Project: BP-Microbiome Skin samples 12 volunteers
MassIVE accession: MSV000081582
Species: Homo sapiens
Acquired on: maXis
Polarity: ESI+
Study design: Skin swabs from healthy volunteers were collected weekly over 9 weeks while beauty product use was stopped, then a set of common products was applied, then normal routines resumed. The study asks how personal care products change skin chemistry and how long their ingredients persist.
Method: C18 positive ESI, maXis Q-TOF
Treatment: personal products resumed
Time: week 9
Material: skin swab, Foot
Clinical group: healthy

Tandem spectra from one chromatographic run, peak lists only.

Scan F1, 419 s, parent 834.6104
ms2 = [(117.108, 26.4), (131.078, 24.5), (133.084, 30.3), (133.100, 19.5), (171.130, 20.7), (177.108, 19.9), (183.216, 18.8), (239.169, 22.2), (311.294, 22.6), (392.304, 20.7), (417.213, 20.7), (429.212, 20.3), (431.277, 23.0), (469.848, 20.7), (487.224, 25.7), (505.394, 23.8), (552.282, 25.3), (570.201, 19.9), (660.306, 24.5), (729.085, 22.2), (830.278, 19.2), (834.611, 100.0)]

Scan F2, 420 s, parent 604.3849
ms2 = [(77.070, 51.4), (95.085, 56.0), (113.060, 56.9), (133.104, 75.2), (155.107, 53.2), (177.129, 73.4), (203.178, 48.6), (206.118, 50.4), (207.098, 76.1), (211.166, 53.2), (217.123, 79.8), (219.144, 53.2), (245.189, 50.4), (263.158, 72.5), (264.163, 100.0), (305.127, 48.6), (335.302, 53.2), (342.180, 50.4), (372.303, 49.5), (531.305, 71.6), (604.380, 64.2), (604.393, 94.5)]

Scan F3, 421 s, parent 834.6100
ms2 = [(89.056, 61.9), (112.086, 84.5), (131.073, 58.7), (183.210, 68.0), (199.168, 54.6), (203.141, 55.7), (221.140, 53.6), (234.181, 77.3), (234.835, 61.9), (268.168, 57.7), (295.212, 64.9), (315.287, 55.7), (351.253, 57.7), (375.297, 67.0), (392.347, 60.8), (410.210, 57.7), (433.712, 55.7), (443.261, 54.6), (463.333, 51.6), (515.518, 55.7), (657.377, 53.6), (834.610, 100.0)]

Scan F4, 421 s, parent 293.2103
ms2 = [(128.113, 42.8), (138.184, 5.7), (151.113, 91.4), (158.961, 61.9), (165.125, 29.5), (206.113, 59.0), (223.126, 56.2), (250.975, 40.9), (275.206, 54.3), (291.165, 49.5), (293.207, 100.0)]

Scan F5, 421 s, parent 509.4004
ms2 = [(89.061, 94.1), (95.048, 48.0), (120.082, 36.2), (133.086, 44.7), (140.068, 100.0), (143.104, 40.8), (155.105, 38.2), (165.133, 46.0), (181.131, 37.5), (187.138, 50.0), (189.044, 38.8), (255.231, 34.9), (305.370, 36.2), (327.191, 31.6), (331.209, 34.9), (352.166, 40.1), (359.267, 36.8), (473.341, 33.5), (492.323, 33.5), (498.478, 34.2), (507.321, 34.9), (507.882, 39.5)]

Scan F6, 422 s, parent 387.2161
ms2 = [(148.988, 100.0), (150.986, 15.6), (151.115, 12.0), (161.028, 13.4), (179.130, 16.4), (184.891, 12.0), (241.187, 17.8), (241.931, 11.7), (256.045, 9.5), (274.916, 15.6), (291.199, 11.1), (321.762, 12.5), (326.343, 7.2), (343.170, 6.1), (368.264, 8.4), (370.304, 15.0), (385.167, 10.9), (385.310, 12.3), (385.331, 12.5), (387.215, 66.3)]

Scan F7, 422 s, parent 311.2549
ms2 = [(137.134, 60.9), (149.128, 69.6), (161.088, 66.7), (189.090, 100.0), (232.117, 8.7), (239.239, 56.6), (248.249, 72.5), (276.094, 95.7), (279.015, 69.6), (279.071, 17.4), (293.187, 84.1), (293.234, 68.1), (297.237, 66.7), (309.130, 52.2)]

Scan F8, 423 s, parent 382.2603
ms2 = [(87.042, 39.0), (95.091, 40.3), (100.122, 40.3), (110.108, 50.0), (125.103, 28.6), (144.033, 100.0), (146.032, 35.1), (189.000, 28.6), (200.031, 22.1), (210.148, 13.6), (239.235, 81.2), (251.132, 22.7), (257.246, 35.1), (269.077, 30.5), (270.082, 40.3), (285.162, 35.1), (295.116, 20.1), (323.215, 27.3), (347.233, 33.8), (367.155, 27.9), (380.278, 34.4)]

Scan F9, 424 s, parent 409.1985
ms2 = [(85.076, 34.8), (119.087, 22.5), (127.148, 19.8), (140.069, 26.9), (143.111, 18.9), (224.071, 21.1), (249.164, 18.9), (265.250, 20.3), (266.209, 16.7), (281.201, 29.5), (284.162, 27.3), (291.226, 20.7), (378.176, 16.7), (389.278, 18.5), (391.301, 19.8), (391.332, 19.8), (392.359, 18.1), (393.301, 19.8), (393.344, 17.2), (395.274, 17.2), (406.763, 34.8), (409.197, 100.0)]

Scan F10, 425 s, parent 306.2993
ms2 = [(75.042, 13.8), (76.018, 13.8), (101.061, 14.8), (107.071, 100.0), (108.074, 23.8), (109.084, 18.5), (109.103, 31.2), (113.063, 27.5), (114.063, 30.7), (114.094, 19.6), (121.014, 27.5), (125.054, 27.5), (125.134, 31.2), (127.152, 26.5), (141.170, 34.4), (153.000, 14.3), (228.824, 19.6), (260.246, 20.6), (289.276, 39.2), (289.313, 24.9), (290.263, 24.3), (296.282, 46.0)]

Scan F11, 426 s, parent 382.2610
ms2 = [(81.067, 45.5), (89.075, 47.1), (97.098, 32.2), (107.071, 50.4), (120.067, 39.7), (128.129, 48.8), (143.085, 31.4), (144.033, 48.8), (155.102, 42.1), (155.167, 52.9), (174.121, 35.5), (188.151, 49.6), (227.144, 32.2), (239.237, 100.0), (248.186, 60.4), (276.187, 31.4), (283.278, 38.8), (306.174, 43.0), (364.262, 33.1), (364.323, 37.2), (366.390, 34.7), (373.798, 62.0)]

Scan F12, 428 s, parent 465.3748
ms2 = [(117.097, 54.3), (126.040, 57.8), (157.107, 54.3), (177.132, 48.3), (179.141, 55.2), (205.123, 64.6), (207.136, 62.1), (229.074, 45.7), (239.137, 56.1), (240.061, 47.4), (283.185, 66.4), (317.299, 47.4), (333.249, 53.5), (348.824, 49.1), (362.057, 49.1), (369.293, 100.0), (378.884, 49.1), (417.335, 42.2), (431.161, 48.3), (440.307, 49.1), (447.317, 41.4), (463.291, 44.8)]

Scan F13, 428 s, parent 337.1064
ms2 = [(83.029, 71.6), (89.060, 77.6), (140.078, 97.0), (167.031, 58.2), (184.917, 50.7), (193.122, 43.3), (200.957, 100.0), (212.775, 82.0), (278.902, 53.7), (281.247, 58.2), (334.658, 8.9), (335.266, 47.7)]

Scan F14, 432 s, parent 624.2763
ms2 = [(105.033, 23.1), (155.204, 28.4), (163.075, 100.0), (164.080, 21.4), (206.156, 23.6), (221.115, 72.1), (222.129, 25.8), (271.201, 22.3), (356.267, 23.1), (399.351, 23.6), (411.198, 24.0), (426.268, 27.5), (427.350, 30.1), (437.343, 26.2), (493.282, 21.8), (517.457, 24.9), (545.402, 38.9), (548.017, 24.0), (589.374, 22.3), (621.394, 41.0), (621.448, 38.4), (622.043, 23.6)]

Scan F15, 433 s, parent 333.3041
ms2 = [(136.073, 4.8), (137.083, 18.0), (139.041, 9.6), (149.059, 100.0), (150.064, 22.4), (151.094, 26.8), (151.191, 7.2), (158.013, 24.0), (240.271, 25.6), (241.261, 11.2), (253.185, 12.0), (268.159, 12.4), (270.210, 20.4), (270.995, 24.0), (277.169, 30.8), (298.274, 18.4), (299.239, 20.4), (315.119, 9.6), (318.310, 19.2), (320.242, 24.0), (331.206, 14.8), (331.298, 20.4)]

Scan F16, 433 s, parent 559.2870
ms2 = [(93.072, 13.1), (95.081, 13.5), (133.084, 14.6), (142.078, 10.0), (173.128, 12.2), (179.104, 10.2), (187.147, 13.7), (282.292, 12.4), (297.238, 11.1), (332.183, 13.3), (355.210, 11.5), (369.234, 12.6), (385.311, 10.9), (400.234, 15.5), (405.137, 10.4), (439.326, 10.4), (454.799, 11.5), (463.309, 12.6), (475.298, 11.7), (517.262, 12.4), (557.663, 16.4), (559.292, 100.0)]

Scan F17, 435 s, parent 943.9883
ms2 = [(125.101, 41.5), (140.069, 40.7), (227.135, 43.2), (249.127, 44.9), (278.892, 44.1), (341.222, 38.1), (393.155, 53.4), (403.271, 38.1), (413.320, 43.2), (445.260, 44.1), (450.321, 38.1), (480.936, 49.1), (497.348, 44.9), (519.235, 47.5), (560.291, 41.5), (603.340, 40.7), (611.225, 38.1), (633.346, 41.5), (807.542, 40.7), (924.010, 44.9), (928.021, 42.4), (943.989, 100.0)]

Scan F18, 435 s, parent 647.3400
ms2 = [(116.084, 5.4), (135.096, 4.6), (142.937, 4.5), (161.131, 4.2), (167.103, 4.5), (189.162, 5.9), (209.141, 4.8), (264.176, 4.7), (287.233, 4.9), (301.133, 4.2), (347.226, 5.5), (365.078, 8.2), (402.257, 4.2), (429.278, 5.3), (438.316, 5.0), (441.355, 4.3), (452.775, 4.4), (511.330, 4.7), (577.330, 5.8), (600.129, 5.2), (615.503, 4.8), (647.338, 100.0)]

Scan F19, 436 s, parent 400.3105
ms2 = [(88.005, 15.6), (133.088, 28.4), (165.194, 7.3), (176.974, 19.3), (216.931, 20.2), (229.167, 16.5), (243.173, 11.0), (265.959, 13.3), (302.719, 16.5), (311.287, 23.9), (314.198, 17.4), (315.090, 24.3), (326.785, 11.9), (337.278, 17.9), (338.283, 5.5), (344.000, 13.8), (350.717, 4.6), (384.321, 17.4), (385.296, 16.0), (395.338, 10.1), (397.235, 13.8), (400.309, 100.0)]

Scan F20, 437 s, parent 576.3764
ms2 = [(127.152, 26.9), (133.087, 20.2), (134.088, 25.3), (181.118, 23.4), (195.122, 23.0), (245.186, 23.0), (251.120, 24.5), (283.168, 20.6), (341.832, 21.4), (361.184, 21.0), (386.323, 20.2), (392.233, 21.4), (400.230, 19.5), (479.399, 45.1), (480.393, 26.9), (482.074, 25.3), (496.418, 100.0), (497.422, 55.7), (498.390, 19.8), (504.341, 20.2), (529.441, 19.8), (553.797, 21.8)]

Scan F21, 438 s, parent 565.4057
ms2 = [(89.060, 48.5), (113.135, 62.4), (133.084, 57.4), (141.161, 56.4), (179.066, 71.3), (204.001, 56.4), (243.145, 59.4), (279.198, 63.4), (298.229, 75.2), (311.214, 60.4), (311.250, 47.5), (328.267, 61.4), (350.289, 49.5), (460.289, 50.5), (497.343, 48.5), (540.748, 49.5), (544.420, 58.4), (550.341, 52.5), (556.896, 57.4), (562.354, 55.4), (563.278, 57.4), (565.399, 100.0)]

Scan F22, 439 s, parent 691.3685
ms2 = [(131.085, 9.6), (133.086, 9.5), (198.121, 9.0), (208.101, 11.3), (232.123, 12.7), (263.098, 8.7), (289.844, 8.3), (311.287, 11.8), (319.161, 9.0), (359.272, 11.1), (363.053, 10.0), (385.233, 8.8), (411.318, 9.0), (483.319, 8.5), (571.415, 35.8), (572.416, 14.4), (590.427, 13.4), (611.385, 8.5), (625.466, 11.1), (655.463, 8.8), (673.428, 9.1), (691.367, 100.0)]

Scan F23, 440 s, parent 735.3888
ms2 = [(140.906, 24.1), (163.113, 22.2), (215.058, 31.0), (235.171, 23.1), (287.149, 29.2), (315.122, 22.2), (350.188, 24.1), (427.730, 22.2), (443.345, 22.2), (487.177, 27.3), (491.306, 25.9), (512.805, 25.9), (607.348, 27.3), (615.434, 49.1), (616.450, 26.9), (635.465, 39.8), (658.372, 23.6), (698.423, 24.1), (714.479, 22.7), (716.223, 24.1), (732.528, 23.1), (735.392, 100.0)]

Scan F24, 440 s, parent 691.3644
ms2 = [(189.129, 12.6), (208.101, 15.0), (213.113, 13.0), (225.153, 12.2), (231.200, 13.7), (262.073, 13.3), (271.152, 11.3), (347.237, 12.4), (357.270, 11.1), (377.199, 13.3), (391.226, 11.5), (423.269, 11.9), (426.145, 11.7), (439.395, 11.7), (443.090, 12.8), (463.262, 12.6), (469.313, 11.3), (509.874, 12.8), (572.425, 13.3), (587.423, 11.3), (674.512, 13.3), (691.366, 100.0)]

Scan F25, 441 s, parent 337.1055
ms2 = [(95.083, 76.7), (97.063, 67.1), (97.102, 76.7), (135.063, 58.9), (139.153, 35.6), (282.282, 100.0), (319.278, 32.9), (321.317, 67.1), (322.323, 53.4)]

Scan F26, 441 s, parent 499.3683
ms2 = [(80.052, 45.6), (89.060, 67.4), (95.085, 43.2), (102.065, 39.6), (133.085, 95.9), (144.074, 43.8), (155.122, 49.7), (166.091, 44.4), (188.110, 47.3), (197.120, 38.5), (212.132, 40.8), (221.132, 47.9), (232.123, 38.5), (274.182, 70.4), (276.154, 41.4), (306.233, 39.6), (317.710, 39.1), (384.237, 54.4), (490.863, 75.1), (491.354, 100.0), (493.336, 77.5), (497.351, 96.5)]

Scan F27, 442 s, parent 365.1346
ms2 = [(90.977, 48.7), (144.960, 56.6), (151.096, 28.3), (152.107, 62.8), (159.111, 50.4), (212.805, 11.5), (226.958, 38.9), (227.947, 51.3), (245.223, 36.3), (275.088, 55.8), (287.237, 41.6), (322.305, 51.3), (347.311, 49.6), (349.307, 38.1), (363.178, 28.3), (363.288, 43.4), (365.137, 100.0)]

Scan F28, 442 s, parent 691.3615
ms2 = [(156.074, 36.6), (158.991, 29.6), (184.885, 35.2), (189.153, 38.7), (195.105, 45.8), (255.168, 38.7), (298.191, 37.3), (346.212, 47.2), (357.935, 69.7), (367.216, 32.4), (402.349, 50.0), (423.220, 35.9), (438.524, 30.3), (439.741, 32.4), (443.341, 35.9), (463.296, 45.1), (507.314, 33.8), (571.403, 31.7), (572.424, 41.6), (672.433, 33.1), (689.421, 39.4), (691.371, 100.0)]

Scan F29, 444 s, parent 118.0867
ms2 = [(118.087, 100.0), (118.105, 22.5)]

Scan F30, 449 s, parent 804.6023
ms2 = [(89.065, 20.5), (97.100, 16.0), (103.074, 16.0), (133.085, 38.1), (161.129, 18.9), (177.114, 17.0), (211.164, 15.1), (259.160, 15.4), (280.182, 18.9), (286.281, 17.0), (335.255, 16.0), (384.263, 20.5), (436.362, 16.7), (465.314, 18.6), (479.242, 17.0), (514.459, 16.7), (613.882, 17.0), (659.454, 16.0), (698.349, 15.7), (768.488, 16.0), (801.335, 17.3), (804.604, 100.0)]

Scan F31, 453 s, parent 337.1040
ms2 = [(122.051, 38.6), (157.012, 52.9), (189.004, 35.3), (215.805, 14.3), (224.908, 31.9), (233.218, 14.3), (272.936, 31.9), (286.809, 5.0), (319.303, 40.3), (321.242, 21.0), (335.117, 28.6), (335.153, 38.6), (337.103, 100.0)]

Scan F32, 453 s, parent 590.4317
ms2 = [(102.067, 12.7), (133.082, 13.2), (137.060, 11.6), (155.013, 16.4), (187.076, 11.4), (210.115, 13.7), (241.153, 13.4), (243.111, 15.3), (247.170, 13.4), (281.198, 13.4), (323.126, 14.8), (331.224, 11.6), (340.297, 13.7), (412.368, 17.4), (459.330, 15.3), (467.319, 15.7), (493.406, 13.9), (496.391, 11.6), (527.220, 12.0), (587.390, 12.0), (588.908, 12.5), (590.432, 100.0)]

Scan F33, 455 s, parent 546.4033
ms2 = [(83.039, 11.5), (89.057, 17.1), (107.088, 13.3), (119.009, 14.1), (242.845, 10.7), (253.058, 11.5), (275.164, 13.6), (309.291, 10.7), (315.002, 17.1), (329.215, 12.0), (335.263, 13.6), (379.298, 16.5), (402.249, 10.9), (410.198, 15.2), (417.250, 16.5), (469.375, 18.9), (483.874, 13.6), (484.329, 13.9), (508.372, 12.3), (527.398, 11.2), (541.243, 15.7), (546.407, 100.0)]

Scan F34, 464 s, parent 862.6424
ms2 = [(99.118, 8.3), (117.089, 7.9), (128.156, 8.0), (133.083, 19.2), (134.106, 9.2), (177.114, 14.0), (179.130, 7.4), (233.184, 8.3), (313.211, 8.4), (335.168, 9.9), (353.971, 7.6), (381.198, 10.2), (409.265, 8.4), (413.135, 7.6), (439.366, 7.3), (477.333, 8.4), (529.144, 8.6), (753.960, 7.9), (784.525, 7.4), (801.172, 10.6), (845.639, 10.7), (862.644, 100.0)]

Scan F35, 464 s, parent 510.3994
ms2 = [(89.060, 44.1), (113.137, 31.8), (127.150, 41.2), (133.084, 100.0), (175.134, 32.3), (177.107, 80.6), (193.122, 37.1), (199.127, 40.0), (257.240, 30.6), (267.063, 30.6), (267.183, 30.6), (301.277, 32.9), (303.325, 31.2), (311.266, 32.9), (314.212, 32.3), (417.746, 31.8), (453.829, 33.5), (465.372, 56.5), (490.518, 31.8), (493.409, 73.5), (506.013, 57.7), (510.404, 78.2)]

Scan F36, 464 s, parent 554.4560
ms2 = [(97.098, 28.6), (117.091, 29.7), (122.117, 34.1), (168.081, 29.1), (177.111, 40.1), (195.130, 28.0), (196.164, 28.6), (281.141, 30.2), (299.064, 28.6), (484.680, 31.9), (488.244, 29.7), (494.333, 32.4), (498.373, 40.1), (500.332, 32.4), (509.399, 31.9), (535.390, 46.1), (537.416, 29.7), (537.444, 47.2), (538.442, 36.3), (539.400, 47.8), (552.872, 30.8), (554.448, 100.0)]

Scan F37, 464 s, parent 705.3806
ms2 = [(124.923, 11.9), (140.068, 31.6), (158.974, 13.5), (167.103, 16.3), (235.201, 20.2), (239.092, 13.0), (249.133, 14.5), (283.106, 15.8), (313.212, 14.0), (313.272, 13.0), (319.119, 11.9), (332.212, 11.9), (392.777, 15.3), (431.129, 12.4), (440.216, 15.8), (603.450, 12.2), (607.848, 20.5), (656.385, 14.0), (702.508, 11.7), (702.569, 20.2), (703.423, 12.7), (705.385, 100.0)]

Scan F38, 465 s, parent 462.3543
ms2 = [(89.059, 46.4), (95.056, 51.2), (111.083, 50.4), (117.093, 78.4), (133.087, 100.0), (138.046, 58.4), (140.064, 50.4), (142.935, 59.2), (176.012, 57.6), (177.114, 44.0), (221.150, 44.0), (265.163, 51.2), (321.235, 43.2), (331.112, 41.6), (335.274, 48.0), (349.217, 45.6), (413.341, 40.8), (443.358, 42.4), (451.752, 44.0), (453.839, 49.6), (454.335, 88.0), (454.828, 40.8)]

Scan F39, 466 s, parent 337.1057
ms2 = [(128.961, 44.4), (132.990, 49.2), (135.038, 31.4), (184.893, 41.1), (238.128, 39.5), (296.858, 27.4), (318.296, 35.5), (320.876, 39.5), (321.228, 23.4), (335.245, 62.9), (337.102, 100.0)]

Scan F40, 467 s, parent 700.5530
ms2 = [(105.073, 50.6), (127.081, 43.8), (140.903, 29.4), (184.073, 29.4), (185.892, 36.9), (191.179, 30.0), (214.054, 33.7), (246.945, 31.9), (303.747, 41.9), (311.297, 60.0), (376.219, 35.0), (402.249, 46.2), (407.221, 33.1), (502.285, 31.2), (503.792, 35.6), (539.365, 50.0), (603.426, 100.0), (604.378, 33.1), (606.433, 39.4), (681.521, 31.2), (698.560, 30.6), (698.807, 30.0)]

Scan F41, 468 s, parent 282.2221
ms2 = [(80.951, 10.5), (106.004, 1.1), (119.041, 2.9), (134.096, 14.2), (151.025, 7.3), (163.070, 5.6), (184.888, 6.7), (210.119, 8.5), (221.221, 7.3), (224.140, 8.3), (227.209, 9.4), (243.129, 9.4), (245.229, 10.2), (282.223, 100.0)]

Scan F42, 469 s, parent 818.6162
ms2 = [(133.087, 91.5), (135.008, 42.6), (149.135, 43.3), (159.114, 39.7), (177.127, 41.1), (178.150, 38.3), (188.110, 39.0), (209.152, 36.9), (216.928, 38.3), (302.256, 40.4), (309.197, 37.6), (347.185, 38.3), (357.093, 47.5), (367.231, 38.3), (368.211, 40.4), (453.380, 40.4), (505.283, 38.3), (535.252, 37.6), (736.539, 42.6), (781.526, 37.6), (816.568, 46.1), (818.622, 100.0)]

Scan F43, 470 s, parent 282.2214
ms2 = [(82.941, 15.3), (95.085, 68.7), (183.103, 12.2), (200.951, 26.7), (210.122, 35.1), (212.141, 24.4), (265.143, 16.8), (277.910, 27.5), (282.219, 100.0)]

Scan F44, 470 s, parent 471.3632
ms2 = [(95.085, 15.9), (97.102, 15.1), (111.041, 11.0), (135.045, 13.7), (162.999, 12.0), (200.954, 15.6), (251.189, 10.2), (257.230, 11.2), (292.190, 11.0), (300.130, 9.0), (309.291, 14.1), (313.216, 11.0), (321.146, 8.3), (400.811, 11.2), (401.337, 10.5), (411.705, 10.2), (430.126, 9.0), (434.209, 10.7), (437.342, 9.0), (469.314, 13.9), (469.365, 10.5), (471.361, 100.0)]

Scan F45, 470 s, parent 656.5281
ms2 = [(89.060, 37.0), (99.122, 38.3), (116.088, 50.0), (117.099, 47.4), (131.085, 42.8), (171.114, 39.6), (214.126, 42.8), (217.159, 42.2), (237.113, 42.8), (283.158, 39.6), (283.268, 37.0), (301.220, 46.8), (301.278, 77.3), (327.202, 43.5), (339.721, 39.6), (417.656, 37.7), (455.244, 42.2), (508.887, 38.3), (520.123, 37.7), (584.848, 44.8), (640.500, 56.5), (656.525, 100.0)]

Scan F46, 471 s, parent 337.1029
ms2 = [(127.152, 40.1), (151.098, 38.0), (199.160, 40.1), (237.132, 23.9), (255.298, 4.2), (291.881, 31.0), (331.212, 33.8), (335.248, 35.2), (337.106, 100.0)]

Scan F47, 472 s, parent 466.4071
ms2 = [(82.988, 61.1), (89.063, 67.6), (111.078, 55.6), (133.084, 100.0), (184.217, 49.1), (189.115, 59.3), (209.115, 50.9), (239.153, 49.1), (257.249, 43.5), (269.080, 46.3), (285.266, 55.6), (315.298, 44.4), (339.179, 58.3), (365.071, 66.7), (374.205, 63.9), (396.295, 52.8), (429.339, 48.1), (431.389, 50.0), (435.353, 58.3), (447.389, 50.9), (449.376, 90.7), (450.385, 50.0)]

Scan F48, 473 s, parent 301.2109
ms2 = [(105.077, 23.8), (127.112, 30.7), (133.088, 42.8), (140.086, 31.2), (216.196, 19.9), (258.247, 18.2), (267.163, 22.1), (276.256, 9.1), (283.168, 20.8), (284.266, 18.6), (285.232, 20.3), (299.249, 20.8), (299.356, 16.0), (301.209, 100.0)]

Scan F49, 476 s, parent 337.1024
ms2 = [(100.911, 32.4), (101.059, 39.4), (135.119, 49.3), (184.891, 26.8), (209.189, 36.6), (267.053, 52.1), (270.975, 52.8), (276.894, 23.2), (290.853, 18.3), (309.148, 33.1), (318.888, 16.2), (319.282, 26.0), (321.306, 24.6), (335.255, 26.8), (337.102, 100.0)]

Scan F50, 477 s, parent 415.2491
ms2 = [(80.947, 33.8), (125.060, 20.4), (132.983, 33.8), (143.071, 37.6), (144.081, 48.4), (148.989, 96.2), (149.993, 30.6), (150.132, 34.4), (150.991, 39.5), (166.998, 33.8), (184.893, 44.6), (190.010, 25.5), (195.069, 28.7), (239.233, 29.3), (247.079, 30.6), (379.322, 21.7), (381.295, 38.8), (395.376, 24.8), (410.210, 26.8), (413.284, 25.5), (413.323, 32.5), (415.250, 100.0)]

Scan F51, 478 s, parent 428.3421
ms2 = [(95.087, 20.8), (114.092, 17.0), (125.063, 15.2), (133.034, 16.4), (139.078, 16.4), (174.100, 12.9), (187.079, 20.2), (192.184, 16.1), (202.174, 15.0), (219.141, 12.9), (231.158, 14.4), (261.112, 17.6), (267.726, 15.2), (271.244, 15.0), (273.253, 16.1), (291.070, 19.3), (311.266, 14.7), (314.286, 13.2), (384.329, 14.4), (410.344, 13.2), (421.835, 14.1), (428.342, 100.0)]

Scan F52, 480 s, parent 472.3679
ms2 = [(97.102, 36.0), (109.099, 31.0), (133.090, 39.6), (151.149, 36.5), (182.106, 27.4), (210.111, 32.0), (213.112, 24.9), (241.196, 38.1), (287.183, 25.4), (307.100, 24.4), (317.179, 33.5), (339.172, 25.9), (351.201, 30.4), (408.272, 31.5), (426.338, 27.9), (438.316, 25.9), (453.228, 24.4), (453.364, 32.5), (461.992, 25.9), (465.872, 32.5), (470.356, 36.0), (472.371, 100.0)]

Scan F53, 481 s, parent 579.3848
ms2 = [(98.070, 26.5), (151.147, 26.0), (155.105, 25.6), (173.097, 26.0), (185.118, 26.0), (188.105, 29.3), (202.188, 24.2), (251.240, 27.4), (262.189, 25.1), (283.262, 28.4), (298.233, 22.8), (302.183, 30.7), (318.239, 22.8), (395.247, 23.7), (527.325, 26.5), (545.351, 30.2), (546.347, 61.9), (562.368, 24.2), (562.539, 25.6), (577.144, 29.3), (577.403, 47.9), (579.390, 100.0)]

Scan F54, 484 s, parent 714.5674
ms2 = [(128.149, 53.2), (147.103, 44.4), (167.106, 44.4), (169.193, 40.3), (205.107, 37.1), (216.138, 39.5), (285.901, 37.9), (301.216, 40.3), (311.293, 48.4), (325.306, 49.2), (333.096, 43.6), (359.290, 38.7), (386.268, 37.9), (407.329, 38.7), (535.877, 40.3), (587.187, 40.3), (693.435, 49.2), (696.432, 38.7), (710.491, 43.6), (712.037, 48.4), (712.542, 41.1), (714.577, 100.0)]

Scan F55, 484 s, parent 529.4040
ms2 = [(109.101, 48.9), (131.107, 29.7), (141.172, 31.0), (183.111, 22.3), (201.182, 24.9), (209.120, 21.8), (239.121, 26.2), (240.132, 26.2), (262.147, 28.8), (297.241, 28.8), (311.290, 21.8), (369.291, 24.5), (370.798, 23.6), (384.745, 22.7), (409.337, 28.4), (450.354, 28.4), (459.244, 25.8), (462.248, 22.3), (510.379, 24.5), (526.417, 24.5), (527.224, 27.1), (529.406, 100.0)]

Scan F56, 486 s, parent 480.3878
ms2 = [(81.074, 38.0), (89.058, 34.1), (95.015, 38.0), (95.087, 40.3), (107.966, 43.4), (133.084, 38.8), (151.135, 55.8), (180.006, 43.4), (207.096, 37.2), (272.276, 40.3), (317.175, 37.2), (329.305, 34.9), (330.305, 37.2), (346.781, 38.8), (358.333, 33.3), (375.352, 41.1), (443.345, 43.4), (443.391, 60.4), (463.369, 47.3), (465.772, 41.9), (468.182, 34.1), (480.383, 100.0)]

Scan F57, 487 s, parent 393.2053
ms2 = [(116.054, 24.7), (121.100, 24.7), (149.027, 19.6), (167.034, 16.4), (172.115, 100.0), (173.118, 32.0), (174.024, 18.7), (175.190, 13.7), (189.118, 26.9), (204.089, 29.2), (217.889, 17.8), (259.012, 25.1), (311.178, 20.5), (325.883, 11.0), (325.909, 22.8), (332.139, 21.5), (337.085, 12.3), (367.189, 25.6), (375.340, 24.2), (375.345, 23.3), (391.155, 18.7), (393.210, 14.6)]

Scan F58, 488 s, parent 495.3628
ms2 = [(106.068, 42.4), (109.100, 37.9), (125.098, 100.0), (147.117, 37.9), (158.966, 42.4), (224.902, 46.2), (277.208, 35.6), (279.188, 39.4), (281.161, 35.6), (313.275, 37.1), (326.950, 32.6), (331.224, 31.1), (371.265, 34.1), (381.277, 57.6), (381.308, 45.5), (428.812, 37.1), (429.389, 33.3), (451.361, 38.6), (481.381, 37.1), (493.329, 48.5), (493.345, 37.1), (495.364, 87.9)]

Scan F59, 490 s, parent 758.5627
ms2 = [(83.088, 27.7), (127.148, 59.5), (140.074, 35.4), (183.111, 25.6), (237.117, 29.2), (265.156, 22.6), (299.062, 23.6), (318.224, 24.6), (329.208, 25.6), (332.248, 22.6), (371.108, 22.6), (381.935, 23.6), (461.309, 32.8), (474.328, 23.1), (489.268, 26.7), (536.029, 22.6), (676.356, 37.9), (677.478, 25.1), (715.213, 22.6), (723.503, 23.1), (755.536, 24.6), (758.557, 100.0)]

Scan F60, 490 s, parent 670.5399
ms2 = [(113.135, 56.9), (115.110, 54.7), (142.833, 71.6), (145.120, 62.1), (157.052, 57.9), (183.135, 58.9), (203.042, 58.9), (209.071, 53.7), (216.126, 56.9), (225.078, 52.6), (237.159, 54.7), (273.179, 54.7), (312.892, 54.7), (345.302, 54.7), (477.333, 57.9), (495.735, 61.1), (533.363, 51.6), (537.365, 51.6), (632.760, 52.6), (668.472, 53.7), (668.494, 67.4), (670.546, 100.0)]
